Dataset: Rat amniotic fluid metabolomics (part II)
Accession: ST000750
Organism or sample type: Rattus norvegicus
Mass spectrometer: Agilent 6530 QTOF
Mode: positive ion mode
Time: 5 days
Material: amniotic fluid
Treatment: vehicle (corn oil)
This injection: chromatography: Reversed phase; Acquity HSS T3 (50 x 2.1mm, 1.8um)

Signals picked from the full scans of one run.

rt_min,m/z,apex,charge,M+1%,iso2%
22.82,169.990,4.2e3,-,-,-
22.83,356.192,1.2e4,-,-,-
22.83,379.219,1.2e4,-,-,-
22.83,363.185,1.0e4,-,-,-
22.83,635.393,1.0e4,1,44,-
22.83,393.223,9.3e3,1,28,-
22.83,851.624,6.6e3,-,-,-
22.83,601.450,4.6e3,-,-,-
22.83,591.401,4.5e3,-,-,-
22.83,299.190,4.1e3,-,-,-
22.83,197.592,3.2e3,-,-,-
22.83,757.544,3.1e3,-,-,-
22.83,148.102,2.8e3,-,-,-
22.83,546.363,2.6e3,-,-,-
22.83,493.358,2.6e3,-,-,-
22.83,513.354,2.4e3,-,-,-
22.83,631.433,2.1e3,-,-,-
22.83,943.776,2.1e3,1,79,-
22.83,399.219,8.5e3,-,-,-
22.83,732.482,8.2e3,-,-,-
22.83,538.378,7.8e3,1,50,-
22.83,678.472,6.9e3,1,48,-
22.83,352.197,6.8e3,-,-,-
22.83,327.221,6.8e3,1,26,-
22.83,340.215,4.9e3,-,-,-
22.83,357.188,4.0e3,-,-,-
22.83,700.453,3.7e3,1,50,-
22.83,416.226,3.6e3,-,-,-
22.83,703.537,3.5e3,-,-,-
22.83,315.709,3.3e3,2,38,-
22.83,457.332,3.3e3,-,-,-
22.83,532.373,3.2e3,-,-,-
22.83,507.343,3.0e3,-,-,-
22.83,543.391,2.6e3,-,-,-
22.83,320.243,2.5e3,-,-,-
22.83,358.193,2.3e3,-,-,-
22.83,648.433,2.3e3,-,-,-
22.83,589.437,2.1e3,-,-,-
22.84,424.283,1.4e4,-,-,-
22.84,242.212,1.4e4,-,-,-
22.84,294.169,1.3e4,-,-,-
22.84,331.263,1.2e4,1,25,-
22.84,375.228,1.1e4,-,-,-
22.84,189.128,8.6e3,-,-,-
22.84,387.184,7.9e3,-,-,-
22.84,523.377,7.1e3,-,-,-
22.84,686.531,7.0e3,-,-,-
22.84,626.448,5.3e3,-,-,-
22.84,380.224,5.0e3,-,-,-
22.84,312.149,4.4e3,-,-,-
22.84,81.019,4.3e3,-,-,-
22.84,264.159,4.2e3,-,-,-
22.84,476.299,3.9e3,-,-,-
22.84,226.180,3.9e3,-,-,-
22.84,919.638,3.5e3,1,69,-
22.84,647.442,3.2e3,-,-,-
22.84,374.726,3.2e3,-,-,-
22.84,189.633,3.1e3,-,-,-
22.84,383.309,3.1e3,-,-,-
22.84,515.379,3.0e3,-,-,-
22.84,529.342,3.0e3,-,-,-
22.84,559.408,2.5e3,-,-,-
22.84,237.155,2.2e3,-,-,-
22.85,185.109,9.0e3,-,-,-
22.85,389.187,4.0e3,-,-,-
22.85,133.575,3.0e3,-,-,-
22.85,417.367,2.9e3,-,-,-
22.85,541.381,2.3e3,-,-,-
22.85,641.452,2.2e3,-,-,-
22.85,139.082,2.2e3,-,-,-
22.86,356.289,6.0e3,-,-,-
22.86,455.321,3.5e3,-,-,-
22.86,309.213,3.0e3,-,-,-
22.86,453.333,3.0e3,-,-,-
22.86,413.266,2.7e3,-,-,-
22.87,267.267,5.2e3,-,-,-
22.87,210.592,2.4e3,-,-,-
22.88,345.211,1.3e4,-,-,-
22.88,307.269,7.1e3,-,-,-
22.88,193.627,2.6e3,-,-,-
22.88,214.986,2.6e3,-,-,-
22.88,193.128,7.2e3,-,-,-
22.88,879.738,5.0e3,1,50,-
22.88,173.109,4.3e3,-,-,-
22.88,903.737,2.6e3,1,52,-
22.88,388.341,2.5e3,-,-,-
22.89,127.956,6.6e3,-,-,-
22.89,878.730,4.8e3,-,-,-
22.89,445.302,2.5e3,-,-,-
22.89,533.371,2.1e3,-,-,-
22.90,539.392,7.4e3,-,-,-
22.90,577.450,6.5e3,-,-,-
22.90,735.524,5.5e3,1,54,-
22.90,161.109,5.1e3,-,-,-
22.90,779.548,3.9e3,-,-,-
22.90,283.270,3.4e3,-,-,-
22.90,210.597,3.2e3,-,-,-
22.90,455.331,2.4e3,-,-,-
22.90,701.480,2.4e3,-,-,-
22.90,481.358,2.3e3,-,-,-
